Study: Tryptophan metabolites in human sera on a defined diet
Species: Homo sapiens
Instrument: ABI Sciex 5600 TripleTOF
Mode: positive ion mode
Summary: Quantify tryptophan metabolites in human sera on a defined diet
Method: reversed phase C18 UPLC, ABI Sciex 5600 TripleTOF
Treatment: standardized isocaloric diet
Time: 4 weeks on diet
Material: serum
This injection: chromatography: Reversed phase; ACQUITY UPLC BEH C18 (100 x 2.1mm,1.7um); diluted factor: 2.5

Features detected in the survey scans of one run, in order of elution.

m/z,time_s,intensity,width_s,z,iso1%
366.272,1070,9.5e1,18,-,-
358.337,1070,9.1e1,21,-,-
384.333,1070,7.6e1,37,-,-
67.033,1072,5.6e2,28,-,-
376.360,1072,5.4e2,9,1,36
336.363,1072,2.5e2,9,-,-
391.877,1072,8.2e1,37,-,-
323.180,1072,7.6e1,14,-,-
92.044,1072,6.9e1,32,-,-
198.204,1072,5.3e1,9,-,-
155.121,1072,4.4e1,18,-,-
247.267,1074,5.0e2,16,1,29
427.296,1074,2.1e2,28,-,-
337.367,1074,1.3e2,18,-,-
371.145,1074,1.1e2,30,-,-
407.391,1074,1.1e2,41,-,-
212.222,1074,8.9e1,18,-,-
303.249,1074,8.8e1,34,-,-
226.238,1074,6.5e1,16,-,-
137.144,1074,5.5e1,14,-,-
331.243,1074,4.6e1,30,-,-
97.108,1074,3.4e1,12,-,-
283.204,1076,1.2e2,7,-,-
261.155,1076,8.2e1,18,-,-
256.253,1076,7.2e1,16,-,-
145.134,1076,5.3e1,21,-,-
267.292,1076,5.3e1,16,-,-
459.341,1076,3.9e1,16,-,-
338.209,1079,1.2e2,18,-,-
420.368,1079,1.2e2,16,-,-
367.342,1079,1.0e2,51,-,-
428.305,1079,4.7e1,23,-,-
153.104,1079,4.4e1,28,-,-
287.267,1081,5.2e2,11,-,-
221.174,1081,1.2e2,14,-,-
308.280,1081,9.4e1,32,-,-
406.797,1081,6.8e1,34,-,-
167.123,1081,6.1e1,11,-,-
158.168,1081,5.0e1,78,-,-
253.242,1081,4.0e1,23,-,-
457.401,1083,3.8e2,21,-,-
353.338,1083,3.0e2,41,2,44
479.386,1083,2.8e2,18,-,-
413.370,1083,1.7e2,25,-,-
391.378,1083,1.6e2,60,-,-
250.206,1083,1.4e2,37,-,-
185.095,1083,1.3e2,41,-,-
443.386,1083,1.2e2,18,-,-
365.341,1083,1.1e2,32,-,-
235.192,1083,1.1e2,28,-,-
322.299,1083,1.0e2,18,-,-
367.380,1083,9.1e1,32,-,-
406.381,1083,9.1e1,14,-,-
341.130,1083,9.0e1,25,-,-
220.202,1083,7.8e1,14,-,-
463.385,1083,7.7e1,16,-,-
257.201,1083,7.6e1,21,-,-
277.246,1083,7.5e1,16,-,-
327.239,1083,7.4e1,46,-,-
213.168,1083,6.2e1,14,-,-
405.336,1083,4.3e1,21,-,-
372.312,1086,1.0e2,51,-,-
467.417,1086,9.9e1,46,-,-
52.009,1086,4.9e1,51,-,-
81.076,1086,4.2e1,18,-,-
427.291,1088,1.3e2,16,-,-
465.401,1088,1.2e2,28,-,-
452.446,1088,8.9e1,18,-,-
359.333,1088,5.5e1,14,-,-
477.373,1088,4.0e1,18,-,-
261.171,1090,1.9e2,16,-,-
273.197,1090,7.8e1,23,-,-
378.794,1090,7.2e1,28,-,-
297.196,1090,6.9e1,21,-,-
368.428,1090,4.8e1,11,-,-
125.116,1090,4.1e1,11,-,-
123.126,1090,3.2e1,25,-,-
319.229,1093,2.7e2,11,-,-
256.290,1093,2.2e2,16,-,-
395.374,1093,2.1e2,23,-,-
380.295,1093,1.9e2,44,-,-
380.796,1093,1.7e2,25,1,40
381.293,1093,1.7e2,28,2,40
435.408,1093,1.7e2,23,-,-
383.342,1093,1.6e2,14,-,-
430.358,1093,1.5e2,18,-,-
315.289,1093,1.5e2,34,-,-
363.819,1093,1.4e2,18,-,-
322.802,1093,1.1e2,18,-,-
465.497,1093,1.1e2,9,-,-
341.340,1093,1.0e2,18,-,-
413.831,1093,1.0e2,11,-,-
275.191,1093,8.0e1,16,-,-
159.152,1093,7.1e1,21,-,-
429.303,1093,7.1e1,16,-,-
414.373,1093,5.7e1,14,-,-
280.190,1093,5.7e1,30,-,-
326.411,1093,4.6e1,16,-,-
308.328,1095,4.2e2,9,-,-
342.241,1095,2.3e2,32,2,45
